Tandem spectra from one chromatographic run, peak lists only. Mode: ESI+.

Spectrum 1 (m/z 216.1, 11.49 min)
major (50-100%): 187.0, 199.0, 132.9, 159.0
moderate (15-50%): 198.0
minor (0-15%): 173.9, 130.9, 170.9, 188.1, 180.9

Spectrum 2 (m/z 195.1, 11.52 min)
major (50-100%): 138.0, 166.9
moderate (15-50%): 162.9, 177.0
minor (0-15%): 132.9, 89.0, 149.0, 135.1, 138.9, 150.9, 136.0, 159.0

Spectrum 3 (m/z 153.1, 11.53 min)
major (50-100%): 83.0, 120.9, 84.1
moderate (15-50%): 83.6, 135.1, 138.9
minor (0-15%): 110.9, 125.0, 95.0

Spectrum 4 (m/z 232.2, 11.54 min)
major (50-100%): 216.9, 99.0, 127.0, 127.9, 148.1, 206.0, 126.0, 119.9, 188.0, 99.9
moderate (15-50%): 145.9, 175.0, 118.9, 160.1, 98.0, 176.0, 86.8, 216.1, 149.0, 85.9, 158.0
minor (0-15%): 149.9

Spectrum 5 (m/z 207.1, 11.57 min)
major (50-100%): 150.9, 133.0
moderate (15-50%): 88.9, 145.1, 71.9, 189.0, 174.9
minor (0-15%): 165.0, 135.0, 147.0, 161.0

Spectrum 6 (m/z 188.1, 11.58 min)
major (50-100%): 146.0
moderate (15-50%): 170.0, 160.2
minor (0-15%): 171.0, 132.0, 173.0, 156.1, 88.0, 142.9, 120.0, 128.1

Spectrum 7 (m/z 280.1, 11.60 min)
major (50-100%): 247.9
moderate (15-50%): 263.0, 220.0, 211.9, 262.0, 195.0
minor (0-15%): 265.3, 134.9, 200.2, 252.2, 191.8, 234.2, 238.0, 207.0, 201.0, 187.1, 205.3, 159.1, 170.2, 204.1, 228.9, 237.1

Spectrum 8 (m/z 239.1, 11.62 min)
major (50-100%): 90.9, 182.0
moderate (15-50%): 197.1, 147.0, 195.1
minor (0-15%): 220.9, 92.0, 89.0, 196.5, 71.9, 119.1, 207.0, 160.9, 78.0, 210.9, 170.9, 133.0, 146.1, 222.2

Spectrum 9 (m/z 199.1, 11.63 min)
major (50-100%): 126.0
moderate (15-50%): 71.9, 125.0, 181.0
minor (0-15%): 135.0, 163.0, 108.9, 167.0, 182.0, 153.0, 140.9, 148.8, 139.1, 157.1

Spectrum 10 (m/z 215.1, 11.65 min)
major (50-100%): 151.0, 187.0, 182.9
moderate (15-50%): 185.9, 198.0, 105.9, 197.0, 173.0, 142.9
minor (0-15%): 144.9, 109.0, 170.9, 130.9, 114.8, 159.0, 81.0, 119.0, 72.0, 169.1, 132.2, 184.9, 116.1

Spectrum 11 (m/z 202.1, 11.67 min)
major (50-100%): 145.8
minor (0-15%): 185.0, 170.1, 124.0, 184.0, 173.9, 131.9, 166.0

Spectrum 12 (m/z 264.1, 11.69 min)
major (50-100%): 246.1, 247.0, 222.1
moderate (15-50%): 219.1, 231.8, 200.1, 236.1, 208.0
minor (0-15%): 234.0, 191.0, 192.0, 137.9, 232.9, 250.0, 188.2, 201.0, 166.9, 249.3, 146.9, 217.0, 185.9, 179.1

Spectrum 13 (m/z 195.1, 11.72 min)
major (50-100%): 166.9, 138.0
moderate (15-50%): 177.0
minor (0-15%): 162.8, 149.0, 88.9, 152.9, 135.9, 110.0, 138.9

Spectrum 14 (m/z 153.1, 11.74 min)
major (50-100%): 121.0
moderate (15-50%): 82.9, 84.0
minor (0-15%): 95.0, 134.6, 135.1, 111.7, 125.5, 135.9, 96.9, 107.0, 98.9

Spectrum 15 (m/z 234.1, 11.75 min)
major (50-100%): 90.9, 147.9, 104.8, 192.0, 206.0, 160.1
moderate (15-50%): 105.9, 188.0, 175.0, 146.0, 217.1, 176.0, 142.0, 127.0, 216.2, 118.9
minor (0-15%): 177.1, 120.0, 205.2, 149.0, 126.0, 98.9

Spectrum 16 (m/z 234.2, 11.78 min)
major (50-100%): 90.9, 148.0, 192.1, 104.9
moderate (15-50%): 206.0, 176.2, 174.9, 146.1, 105.8, 188.0, 160.1, 217.2, 142.1, 119.9, 216.1
minor (0-15%): 119.0, 157.9, 107.0, 126.0, 99.0, 178.1, 127.8

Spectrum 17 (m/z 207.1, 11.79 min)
major (50-100%): 151.0, 88.8, 145.0, 132.9
moderate (15-50%): 174.9, 165.0
minor (0-15%): 71.9, 179.0, 189.0, 137.1, 190.0, 129.1, 100.8, 135.0, 178.2

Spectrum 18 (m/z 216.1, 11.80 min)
major (50-100%): 187.0, 199.0, 159.0, 133.0
moderate (15-50%): 174.0, 198.0
minor (0-15%): 130.9, 188.0, 171.1, 173.0, 104.9, 132.0, 119.0, 152.1, 159.7, 181.0

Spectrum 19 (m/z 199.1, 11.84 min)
major (50-100%): 125.9
moderate (15-50%): 72.0, 181.0, 125.1
minor (0-15%): 134.9, 167.0, 184.1, 171.2, 139.1, 182.0, 128.1, 99.7, 95.0, 97.0, 148.8

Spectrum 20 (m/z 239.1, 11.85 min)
major (50-100%): 90.9, 197.0
moderate (15-50%): 147.0
minor (0-15%): 91.9, 182.0, 88.9, 195.0, 196.2, 132.9, 131.0, 207.1

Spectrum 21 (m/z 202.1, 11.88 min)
major (50-100%): 145.9
minor (0-15%): 124.1, 131.9, 170.0, 184.9, 184.1, 174.1

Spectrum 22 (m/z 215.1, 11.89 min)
major (50-100%): 151.0, 187.0, 197.1, 106.0
moderate (15-50%): 186.0, 183.0, 159.0, 109.0, 170.9, 157.0, 71.9
minor (0-15%): 198.1, 101.9, 131.0, 115.0, 81.0, 79.0, 84.9, 93.6, 102.8, 111.0, 185.2

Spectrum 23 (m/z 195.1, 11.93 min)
major (50-100%): 137.9, 167.0
moderate (15-50%): 177.0
minor (0-15%): 162.9, 89.0, 135.9, 151.0, 133.0, 139.0, 125.0

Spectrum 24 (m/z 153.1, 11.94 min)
major (50-100%): 82.9, 120.9, 83.9
moderate (15-50%): 125.1, 134.9, 111.0
minor (0-15%): 109.0, 97.0, 136.0, 93.2, 116.8

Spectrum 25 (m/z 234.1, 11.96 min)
major (50-100%): 147.9, 206.0, 90.9, 160.0, 188.1
moderate (15-50%): 146.0, 192.1, 176.0, 216.1, 175.1, 216.9, 104.9, 119.9, 142.0
minor (0-15%): 225.3, 189.0, 174.1, 158.0, 113.8, 193.3, 108.0, 191.1

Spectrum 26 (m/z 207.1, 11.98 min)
major (50-100%): 150.9, 132.9, 88.9
moderate (15-50%): 144.9, 72.0, 165.1, 174.9, 190.0, 189.0
minor (0-15%): 129.0, 178.9, 164.1, 161.1, 132.0, 106.9, 90.9

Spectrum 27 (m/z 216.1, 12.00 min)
major (50-100%): 173.9, 188.1
moderate (15-50%): 198.9, 186.9, 131.9, 198.1, 132.9, 173.1, 159.0
minor (0-15%): 147.1, 171.0, 156.9, 130.9, 109.9, 145.0, 126.8, 152.0, 138.1, 186.1, 160.0, 120.0

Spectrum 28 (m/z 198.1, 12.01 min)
major (50-100%): 105.0, 105.9, 170.1
moderate (15-50%): 180.9, 120.0, 125.0, 119.0, 138.9, 180.0, 128.1, 141.8
minor (0-15%): 165.9, 140.2, 61.1, 183.1, 113.9, 151.7, 124.0, 151.1, 137.8, 189.6, 72.0

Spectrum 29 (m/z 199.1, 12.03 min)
major (50-100%): 125.9
moderate (15-50%): 72.0, 124.9, 111.0, 181.0, 166.9, 134.9
minor (0-15%): 163.1, 121.1, 109.0, 74.0, 96.9, 100.0, 127.9, 112.9, 182.0, 171.0, 68.9, 154.9, 81.0

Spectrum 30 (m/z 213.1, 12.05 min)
major (50-100%): 195.0, 78.0, 171.0, 71.9, 140.9, 181.0, 88.0
moderate (15-50%): 131.0, 152.9, 185.1, 108.8, 177.1, 184.0
minor (0-15%): 124.8, 73.0, 196.0, 169.0, 124.0, 170.3, 152.1, 167.2, 157.0

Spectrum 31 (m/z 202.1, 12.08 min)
major (50-100%): 145.9
moderate (15-50%): 185.0, 174.0, 131.9, 124.0, 169.9
minor (0-15%): 184.1, 166.1, 102.1

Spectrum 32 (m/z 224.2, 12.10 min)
major (50-100%): 170.0, 184.0
moderate (15-50%): 208.0
minor (0-15%): 141.8, 209.2, 180.1, 148.1, 181.8, 91.0, 210.9, 181.2, 147.1

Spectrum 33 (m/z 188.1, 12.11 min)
major (50-100%): 146.0
moderate (15-50%): 170.0, 160.0, 173.0
minor (0-15%): 131.9, 170.9, 156.0, 120.0

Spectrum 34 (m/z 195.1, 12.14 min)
major (50-100%): 137.9
moderate (15-50%): 167.1, 177.0, 125.0, 162.9
minor (0-15%): 148.9, 132.9, 88.9, 134.9, 96.9, 136.1, 139.3, 80.9, 122.8, 137.0, 109.8, 150.9, 69.2

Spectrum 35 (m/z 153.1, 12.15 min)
major (50-100%): 120.9, 83.9
moderate (15-50%): 83.0, 95.0, 139.0, 109.0, 107.0, 135.1, 111.0, 136.1
minor (0-15%): 107.8

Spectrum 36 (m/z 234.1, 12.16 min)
major (50-100%): 148.1
moderate (15-50%): 206.1, 146.0, 160.1, 188.0, 174.9, 173.9, 176.1, 119.0
minor (0-15%): 132.1, 217.1, 178.0, 193.1, 216.1, 177.1, 99.1, 198.2, 83.8, 134.2, 202.0, 131.1, 90.8

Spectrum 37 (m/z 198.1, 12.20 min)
major (50-100%): 113.9, 104.9
moderate (15-50%): 125.0, 154.9, 105.8, 124.1, 128.0, 170.0, 142.0, 141.0, 179.7, 181.0
minor (0-15%): 152.9, 116.8, 140.2, 119.5, 133.9, 84.8, 112.0, 152.0, 118.8, 110.0

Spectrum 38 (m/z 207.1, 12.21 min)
major (50-100%): 151.0, 132.9
moderate (15-50%): 88.8, 145.0, 164.9, 174.9, 189.1, 72.0
minor (0-15%): 189.9, 144.5, 100.9, 122.9, 129.1, 137.0, 160.9, 179.0, 145.9, 131.0

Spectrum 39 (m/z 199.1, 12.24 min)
major (50-100%): 126.0, 125.0
moderate (15-50%): 71.9, 135.0, 181.1, 166.9
minor (0-15%): 111.0, 96.9, 143.0, 140.9, 85.1, 81.0, 140.1, 156.8, 66.8

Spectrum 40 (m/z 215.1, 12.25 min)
major (50-100%): 187.1, 105.9, 151.1
moderate (15-50%): 197.0, 170.9, 186.0, 182.8, 101.9, 130.7, 72.0
minor (0-15%): 158.9, 71.2, 84.9, 140.9, 173.2, 179.1, 198.0, 199.9, 102.7, 192.6, 94.9, 99.9

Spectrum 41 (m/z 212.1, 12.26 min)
major (50-100%): 170.0
moderate (15-50%): 184.1, 194.2
minor (0-15%): 197.0, 123.8, 163.0, 182.1, 167.0, 156.0, 180.0, 128.0, 116.0, 152.8, 135.0, 127.0, 100.1

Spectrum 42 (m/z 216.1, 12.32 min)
major (50-100%): 173.9
moderate (15-50%): 188.0, 198.9, 198.1, 173.0, 132.0
minor (0-15%): 147.0, 133.1, 171.0, 152.1, 187.0, 184.0, 109.9, 137.9, 188.9, 180.9, 131.1, 160.0, 145.0, 159.1

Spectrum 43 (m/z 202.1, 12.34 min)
major (50-100%): 145.9
minor (0-15%): 123.9, 174.0, 132.1, 170.0, 185.0, 166.0, 160.2, 184.3

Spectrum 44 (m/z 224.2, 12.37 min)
major (50-100%): 184.0, 169.9
moderate (15-50%): 208.1
minor (0-15%): 148.1, 211.1, 197.9, 141.9, 212.5, 209.1, 164.0, 194.0, 166.0

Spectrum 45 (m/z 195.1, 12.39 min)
major (50-100%): 138.0
moderate (15-50%): 167.0, 162.9, 176.9
minor (0-15%): 125.0, 89.0, 135.0, 149.0, 111.0, 133.1, 153.1, 97.0, 68.9, 137.1, 179.9, 135.8

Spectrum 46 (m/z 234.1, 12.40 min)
major (50-100%): 148.0, 206.2, 160.0
moderate (15-50%): 175.0, 188.1, 217.1, 176.0, 119.0, 178.1, 120.1, 107.8, 146.1, 215.9, 189.3, 174.1
minor (0-15%): 99.0, 147.2, 132.0, 150.2, 201.0, 192.0, 187.0

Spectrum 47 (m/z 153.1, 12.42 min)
major (50-100%): 121.0
moderate (15-50%): 82.9, 83.7
minor (0-15%): 70.0, 94.9, 110.8, 139.0, 134.8

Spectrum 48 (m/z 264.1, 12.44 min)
major (50-100%): 246.0
moderate (15-50%): 219.1, 247.0, 179.0, 222.0, 231.8, 236.1, 244.0
minor (0-15%): 191.1, 207.9, 249.3, 206.2, 196.1, 229.0, 232.8, 254.9, 207.0, 234.1, 187.0, 200.2, 218.6, 190.5

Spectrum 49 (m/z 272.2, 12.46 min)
major (50-100%): 198.9, 254.2
moderate (15-50%): 230.1, 99.9, 255.2, 128.1, 240.1
minor (0-15%): 90.0, 174.0, 241.2, 170.9, 201.8, 194.9, 194.0, 185.2, 244.3, 173.1, 236.9, 200.0, 131.1

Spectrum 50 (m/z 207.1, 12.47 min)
major (50-100%): 151.0, 132.9
moderate (15-50%): 88.9, 189.0, 145.0, 72.0, 165.0, 174.8
minor (0-15%): 191.9, 178.9, 136.8, 149.0, 90.9, 86.9, 80.8, 122.8

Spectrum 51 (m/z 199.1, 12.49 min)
major (50-100%): 125.9
moderate (15-50%): 71.9, 124.9, 181.0, 166.9, 135.0
minor (0-15%): 141.1, 100.0, 153.0, 96.9, 108.9, 156.0, 154.9, 111.0, 137.0, 170.7, 138.8, 113.1, 184.2, 182.2

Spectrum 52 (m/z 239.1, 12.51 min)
major (50-100%): 182.9, 165.0
moderate (15-50%): 181.9, 195.0, 221.0, 197.0, 88.9
minor (0-15%): 90.8, 121.0, 151.1, 145.0, 95.0, 206.9, 72.0, 147.1, 176.8, 178.9, 211.1, 135.0, 148.0

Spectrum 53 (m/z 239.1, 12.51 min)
major (50-100%): 121.1
moderate (15-50%): 93.1, 103.1
minor (0-15%): 105.0, 91.1, 239.2, 184.0, 78.8, 92.8, 183.5, 57.7, 168.2, 64.1, 80.7, 95.7, 125.4, 151.3, 56.2, 108.1, 80.1, 110.9, 72.4

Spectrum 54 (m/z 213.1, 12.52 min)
major (50-100%): 195.0, 72.0, 77.9, 171.0
moderate (15-50%): 140.9, 181.0, 108.9, 177.2, 88.0
minor (0-15%): 120.8, 167.1, 163.1, 195.6, 185.1, 73.1, 83.1, 135.1, 110.8, 179.9, 131.0, 113.0, 157.1

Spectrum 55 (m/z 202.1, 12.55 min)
major (50-100%): 145.9
moderate (15-50%): 184.9, 170.0, 124.0
minor (0-15%): 131.9, 184.0, 95.9, 174.2

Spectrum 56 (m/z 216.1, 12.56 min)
major (50-100%): 173.9
moderate (15-50%): 198.1, 199.1
minor (0-15%): 171.0, 173.0, 188.1, 133.1, 187.0, 184.1, 188.9, 106.9, 181.2, 145.0, 163.0, 132.0, 168.8, 156.9

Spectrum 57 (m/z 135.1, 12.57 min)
major (50-100%): 102.9
moderate (15-50%): 107.0, 88.9
minor (0-15%): 89.9, 93.0, 58.9

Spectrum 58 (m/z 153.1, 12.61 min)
major (50-100%): 120.9
moderate (15-50%): 83.0, 83.9
minor (0-15%): 111.0, 139.0, 135.0, 97.1, 136.0

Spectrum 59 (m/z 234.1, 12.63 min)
major (50-100%): 217.0, 206.0
moderate (15-50%): 148.0, 188.1, 146.0, 175.1, 175.9, 160.1, 122.0, 216.1
minor (0-15%): 201.9, 192.0, 159.2, 176.8, 119.1, 178.0, 142.1, 193.1, 91.0

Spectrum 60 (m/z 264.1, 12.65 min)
major (50-100%): 246.1, 222.1
moderate (15-50%): 247.0, 219.1, 231.9, 200.0, 178.9
minor (0-15%): 236.1, 204.0, 228.3, 199.1, 196.2, 192.0, 206.9, 208.0, 234.1, 175.0, 218.0, 92.8, 249.1, 202.0, 146.2

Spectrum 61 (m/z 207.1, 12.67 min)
major (50-100%): 150.9, 133.0, 88.9
moderate (15-50%): 145.1, 71.9, 165.1, 174.9
minor (0-15%): 188.9, 147.0, 178.8, 129.0, 163.0, 189.9, 100.9, 121.1, 161.1, 106.9

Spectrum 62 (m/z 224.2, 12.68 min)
major (50-100%): 170.0, 184.0
minor (0-15%): 198.2, 209.0, 208.0, 194.1, 142.0, 211.0, 118.0, 181.1

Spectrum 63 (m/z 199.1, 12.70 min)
major (50-100%): 125.9
moderate (15-50%): 71.9, 167.0, 181.0, 124.9
minor (0-15%): 135.0, 141.0, 127.9, 111.1, 163.0, 113.0, 115.0, 169.1, 138.9, 138.1, 97.0, 149.0, 157.0

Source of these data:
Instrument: LTQ Orbitrap XL
Preparation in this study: LC-HRMS/MS on LTQ Orbitrap XL, positive electrospray ionization mode.
Study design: Non-target screening of polar organic contaminants in Swiss wastewater effluent using high resolution MS/MS.
This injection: material: wastewater effluent; method: positive mode, LTQ Orbitrap XL
Study: Characterising Swiss Wastewater with HR-MS/MS 2014
